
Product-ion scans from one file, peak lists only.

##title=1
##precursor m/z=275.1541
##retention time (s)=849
m/z | RelativeIntensity
275.1539 | 100

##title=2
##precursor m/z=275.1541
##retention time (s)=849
m/z | RelativeIntensity
117.0659 | 6
127.0528 | 5
128.0547 | 5
130.0634 | 8
132.0800 | 10
143.0685 | 9
144.0806 | 100
145.0849 | 6
180.0741 | 5
203.0815 | 6
218.0919 | 5
229.0883 | 8
232.1118 | 11
234.1251 | 7
235.1299 | 5
244.0991 | 6
246.1281 | 6
256.1179 | 4
258.1237 | 7

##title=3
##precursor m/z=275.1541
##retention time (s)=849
m/z | RelativeIntensity
115.0520 | 23
117.0696 | 10
129.0543 | 7
130.0596 | 6
132.0787 | 7
144.0792 | 100
145.0817 | 7
178.0833 | 7
201.0824 | 10
230.0915 | 11
231.1073 | 22
233.1188 | 9
249.0825 | 11
258.1216 | 8
275.1526 | 24

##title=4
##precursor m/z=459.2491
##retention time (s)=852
m/z | RelativeIntensity
459.2480 | 100

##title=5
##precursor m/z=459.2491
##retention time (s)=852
m/z | RelativeIntensity
107.0692 | 38
110.0958 | 35
112.1120 | 57
117.0536 | 52
119.0847 | 35
124.1059 | 49
133.0683 | 28
138.1226 | 59
144.0795 | 64
154.1449 | 51
158.0960 | 45
166.1202 | 52
167.0831 | 51
171.0993 | 34
192.1005 | 41
219.1033 | 55
226.1454 | 73
302.0950 | 40
311.2170 | 34
321.1572 | 74
322.1751 | 30
341.1226 | 53
351.2084 | 36
353.2133 | 43
391.2306 | 87
400.1541 | 60
400.2275 | 100
427.2249 | 28

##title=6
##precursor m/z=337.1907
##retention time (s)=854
m/z | RelativeIntensity
331.1916 | 3
332.1919 | 1
335.1769 | 2
337.1905 | 100

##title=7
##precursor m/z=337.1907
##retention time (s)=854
m/z | RelativeIntensity
108.0765 | 4
122.0956 | 20
131.0716 | 6
134.0960 | 10
135.1005 | 5
136.1131 | 6
144.0794 | 22
146.0962 | 9
158.0959 | 8
170.0954 | 7
194.1037 | 5
196.1048 | 5
208.1106 | 7
220.1058 | 6
222.1313 | 4
234.1245 | 5
235.1256 | 9
248.1402 | 6
250.1524 | 8
263.1571 | 5
265.1641 | 11
291.1819 | 7
293.2019 | 26
294.2019 | 8
319.1795 | 100
320.1823 | 35
321.1907 | 7
337.1878 | 29

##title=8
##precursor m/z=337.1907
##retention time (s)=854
m/z | RelativeIntensity
106.0623 | 26
107.0686 | 21
128.0506 | 18
134.0602 | 17
144.0791 | 21
146.0544 | 39
146.0967 | 22
158.0954 | 40
180.0794 | 22
182.0583 | 32
183.0567 | 19
208.1165 | 15
220.1091 | 15
222.0884 | 18
234.0907 | 42
234.1187 | 32
235.1008 | 20
236.1036 | 19
238.1509 | 19
250.0973 | 39
251.1413 | 16
292.1223 | 20
307.1438 | 94
308.1458 | 26
311.1404 | 15
319.1742 | 21
321.1555 | 16
337.1901 | 100

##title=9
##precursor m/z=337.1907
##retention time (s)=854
m/z | RelativeIntensity
106.0620 | 45
120.0406 | 22
124.1103 | 30
136.1170 | 28
158.0949 | 29
168.0653 | 24
170.0889 | 30
172.1144 | 24
173.0845 | 24
182.0603 | 25
194.0899 | 32
199.1308 | 27
208.1070 | 24
220.0765 | 31
222.1365 | 22
234.0925 | 49
235.0908 | 40
236.1037 | 28
237.1379 | 24
262.1249 | 37
263.1512 | 38
264.1376 | 45
307.1496 | 62
308.1503 | 43
319.1776 | 100
320.1805 | 27
327.1993 | 37
337.1898 | 25

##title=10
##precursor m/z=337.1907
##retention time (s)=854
m/z | RelativeIntensity
107.0686 | 30
115.0552 | 15
122.0925 | 57
123.0919 | 35
144.0785 | 43
158.0943 | 19
170.0590 | 25
170.0887 | 15
172.0742 | 15
178.0769 | 12
182.0866 | 13
183.1315 | 27
220.1135 | 14
221.1062 | 14
234.1174 | 29
235.0844 | 12
251.1175 | 35
280.1411 | 17
286.6878 | 25
293.1978 | 14
295.1505 | 14
305.1606 | 12
307.1513 | 23
308.1493 | 29
311.1368 | 13
312.1365 | 13
319.1790 | 100
321.1594 | 12

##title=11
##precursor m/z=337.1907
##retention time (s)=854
m/z | RelativeIntensity
108.0837 | 18
122.0984 | 35
134.0883 | 20
140.1004 | 20
144.0798 | 51
158.0932 | 18
168.0757 | 28
172.0691 | 21
194.0971 | 27
195.1026 | 23
196.0735 | 22
211.1190 | 28
223.1291 | 25
224.0997 | 22
233.1202 | 24
234.1361 | 22
235.0843 | 25
235.1076 | 20
249.0963 | 22
249.1490 | 26
279.1521 | 37
290.1174 | 21
291.1796 | 21
293.1917 | 19
307.1416 | 100
308.1523 | 43
319.1793 | 50
320.1847 | 29

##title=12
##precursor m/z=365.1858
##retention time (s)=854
m/z | RelativeIntensity
365.1855 | 100

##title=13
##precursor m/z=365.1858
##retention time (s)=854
m/z | RelativeIntensity
110.0969 | 9
122.0921 | 3
156.0717 | 5
195.0715 | 6
202.0896 | 4
206.0950 | 3
207.0921 | 4
218.0928 | 3
221.1062 | 4
228.1025 | 6
232.1118 | 4
236.0957 | 4
237.1364 | 3
250.0859 | 4
251.0810 | 4
255.1095 | 6
261.1414 | 2
275.1180 | 3
281.1286 | 22
282.1364 | 25
283.1393 | 15
284.1492 | 3
290.1703 | 2
294.1453 | 2
295.1356 | 4
312.1849 | 4
333.1583 | 10
365.1843 | 100

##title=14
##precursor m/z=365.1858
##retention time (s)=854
m/z | RelativeIntensity
122.0531 | 18
144.0806 | 43
151.1016 | 24
167.0703 | 17
170.0644 | 16
196.1065 | 13
201.0732 | 17
207.0900 | 30
208.0971 | 74
225.1382 | 14
228.1041 | 15
233.1016 | 19
238.1397 | 16
245.1117 | 15
247.1156 | 31
248.1223 | 12
252.0854 | 24
259.1136 | 16
261.1368 | 78
266.0989 | 22
267.1111 | 36
276.1306 | 20
281.1283 | 14
282.1103 | 16
321.1561 | 15
334.1219 | 20
349.1504 | 19
365.1847 | 100

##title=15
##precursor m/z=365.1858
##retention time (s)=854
m/z | RelativeIntensity
106.0606 | 7
110.0954 | 8
128.0572 | 9
144.0755 | 5
151.0338 | 6
151.1018 | 17
160.0761 | 8
170.0647 | 5
188.0656 | 12
205.0923 | 9
208.1084 | 6
221.1105 | 7
232.1175 | 9
236.1410 | 10
246.1096 | 17
251.1146 | 11
254.0930 | 11
255.1131 | 23
259.1251 | 7
267.1162 | 11
279.1302 | 12
281.1305 | 23
282.1370 | 48
283.1367 | 15
285.1450 | 5
300.0957 | 9
311.1759 | 12
365.1863 | 100

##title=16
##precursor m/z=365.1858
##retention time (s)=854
m/z | RelativeIntensity
108.0788 | 14
110.0985 | 7
120.0816 | 15
136.1334 | 8
138.0905 | 33
139.0912 | 7
169.0918 | 6
184.0754 | 8
194.0652 | 6
195.0941 | 12
207.0790 | 8
209.0860 | 13
214.1145 | 6
237.1438 | 8
238.1549 | 19
260.0836 | 8
263.1514 | 7
277.1621 | 6
281.1758 | 9
282.1399 | 9
289.1641 | 7
305.1088 | 7
309.1632 | 8
334.1581 | 7
335.1688 | 11
336.1742 | 6
350.1970 | 24
365.1860 | 100

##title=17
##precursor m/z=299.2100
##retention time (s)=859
m/z | RelativeIntensity
299.2104 | 100

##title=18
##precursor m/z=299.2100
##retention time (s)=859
m/z | RelativeIntensity
105.0693 | 10
110.0904 | 12
116.0597 | 10
124.1099 | 16
134.0913 | 12
144.0807 | 100
145.0760 | 21
146.0933 | 18
147.1022 | 15
156.1363 | 21
157.1376 | 10
158.0932 | 15
159.1035 | 14
168.0789 | 12
170.1022 | 33
172.1107 | 12
183.1011 | 11
194.1087 | 12
196.1145 | 33
210.1199 | 16
211.1223 | 19
215.1283 | 11
216.0744 | 15
217.1223 | 11
224.1298 | 18
235.1200 | 15
267.1495 | 13
279.1807 | 14

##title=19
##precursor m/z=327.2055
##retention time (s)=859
m/z | RelativeIntensity
326.2107 | 18
327.2059 | 100

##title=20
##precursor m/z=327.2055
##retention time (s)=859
m/z | RelativeIntensity
107.0716 | 80
108.0796 | 41
120.0455 | 63
122.0958 | 100
124.1106 | 87
125.0787 | 74
127.0546 | 60
130.0640 | 71
133.0815 | 36
134.0901 | 42
135.0998 | 42
140.1093 | 44
144.0787 | 85
152.1054 | 80
157.0830 | 55
158.0929 | 73
162.1280 | 65
168.0818 | 77
171.0515 | 46
188.0687 | 39
198.0848 | 37
232.1068 | 58
238.1156 | 96
266.1573 | 49
282.1125 | 42
293.1624 | 46
295.1616 | 35
297.1144 | 61

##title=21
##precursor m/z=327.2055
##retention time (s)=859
m/z | RelativeIntensity
108.0761 | 38
118.0658 | 54
122.0919 | 20
124.1071 | 32
125.1150 | 28
130.0634 | 64
138.1239 | 35
142.0580 | 29
144.0795 | 100
148.1131 | 23
152.0955 | 44
152.1360 | 27
156.0760 | 33
160.0695 | 21
160.1055 | 41
170.0551 | 49
172.0654 | 44
186.0890 | 25
234.1422 | 17
236.1313 | 32
253.1326 | 27
263.1483 | 18
277.1714 | 34
286.1787 | 63
287.1628 | 31
295.1742 | 67
296.1909 | 18
311.2059 | 31

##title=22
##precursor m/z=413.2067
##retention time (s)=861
m/z | RelativeIntensity
412.2005 | 3
413.2071 | 100

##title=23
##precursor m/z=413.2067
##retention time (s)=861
m/z | RelativeIntensity
103.0497 | 11
122.0960 | 20
123.0553 | 11
127.1289 | 11
156.0736 | 9
168.9217 | 11
170.0563 | 9
184.0708 | 12
220.0903 | 10
229.0964 | 10
232.1042 | 13
252.1150 | 11
254.0766 | 14
263.1153 | 12
271.1039 | 24
280.1393 | 13
281.1293 | 13
292.1095 | 12
300.1422 | 10
303.1433 | 15
305.1346 | 10
309.1517 | 15
325.1450 | 14
327.1693 | 16
334.1079 | 13
363.1576 | 9
366.1721 | 12
413.2013 | 100

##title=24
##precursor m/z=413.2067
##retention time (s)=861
m/z | RelativeIntensity
108.0754 | 33
110.0937 | 13
119.0510 | 19
122.0925 | 16
158.0972 | 65
184.0711 | 17
191.0641 | 35
192.0809 | 19
218.0926 | 23
222.1130 | 14
242.0692 | 32
251.1040 | 16
254.1091 | 14
262.1412 | 46
267.1614 | 35
278.1092 | 18
299.1292 | 74
299.1909 | 8
299.3466 | 13
303.1481 | 18
312.3903 | 16
323.1247 | 8
331.1436 | 11
345.1599 | 8
381.1385 | 12
395.1866 | 48
398.4388 | 14
413.2049 | 100

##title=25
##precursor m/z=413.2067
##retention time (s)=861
m/z | RelativeIntensity
123.0926 | 6
144.0769 | 32
156.0738 | 11
167.0700 | 15
170.0996 | 27
182.0861 | 25
183.0925 | 10
187.1204 | 11
214.0836 | 14
216.0749 | 20
232.1104 | 14
234.0931 | 7
248.1757 | 6
256.7130 | 8
267.1855 | 20
273.1068 | 7
275.1422 | 7
292.0899 | 17
294.1356 | 6
296.1711 | 7
298.1221 | 16
310.1622 | 7
311.1653 | 14
326.1586 | 11
335.1934 | 10
352.2119 | 12
395.2017 | 46
413.2087 | 100

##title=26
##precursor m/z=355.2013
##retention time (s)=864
m/z | RelativeIntensity
355.2011 | 100

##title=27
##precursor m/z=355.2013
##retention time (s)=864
m/z | RelativeIntensity
108.0803 | 15
120.0805 | 10
124.1099 | 9
126.0902 | 20
136.1137 | 7
144.0796 | 100
146.0976 | 11
157.0928 | 14
158.0944 | 26
170.0901 | 8
181.0843 | 7
190.0737 | 9
191.0961 | 9
193.0949 | 7
210.1083 | 18
220.1122 | 14
230.0914 | 15
231.0531 | 14
234.1276 | 8
238.1189 | 20
248.1481 | 7
250.1138 | 12
250.1492 | 7
264.1311 | 10
266.1432 | 8
326.1779 | 8
337.1844 | 26
355.1994 | 96

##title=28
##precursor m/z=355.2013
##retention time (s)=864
m/z | RelativeIntensity
100.0707 | 23
110.0902 | 38
116.0703 | 18
124.1143 | 21
144.0797 | 22
146.0953 | 19
158.0950 | 65
160.0992 | 34
168.0772 | 37
183.0873 | 36
184.1017 | 60
186.0742 | 26
195.0953 | 38
204.1012 | 29
206.0905 | 21
208.0999 | 36
224.1531 | 19
235.1218 | 18
236.1437 | 18
250.1205 | 32
252.1309 | 18
265.1671 | 56
279.1429 | 45
281.1653 | 23
294.1538 | 23
310.1595 | 24
312.1629 | 32
355.1976 | 100

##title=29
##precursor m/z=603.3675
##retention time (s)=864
m/z | RelativeIntensity
603.3672 | 100

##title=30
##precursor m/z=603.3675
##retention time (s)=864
m/z | RelativeIntensity
100.0410 | 26
110.0920 | 23
122.0940 | 33
124.1119 | 29
134.0954 | 21
136.1115 | 100
149.1166 | 32
151.1253 | 17
158.0964 | 43
214.1176 | 20
236.1425 | 38
237.1387 | 91
238.1328 | 24
251.1497 | 23
266.1807 | 22
276.1778 | 23
281.1219 | 18
292.1892 | 28
314.1950 | 22
318.1695 | 28
335.1723 | 45
343.2298 | 25
414.2307 | 60
443.2955 | 28
460.2896 | 24
503.2654 | 24
586.3594 | 32
603.3599 | 20
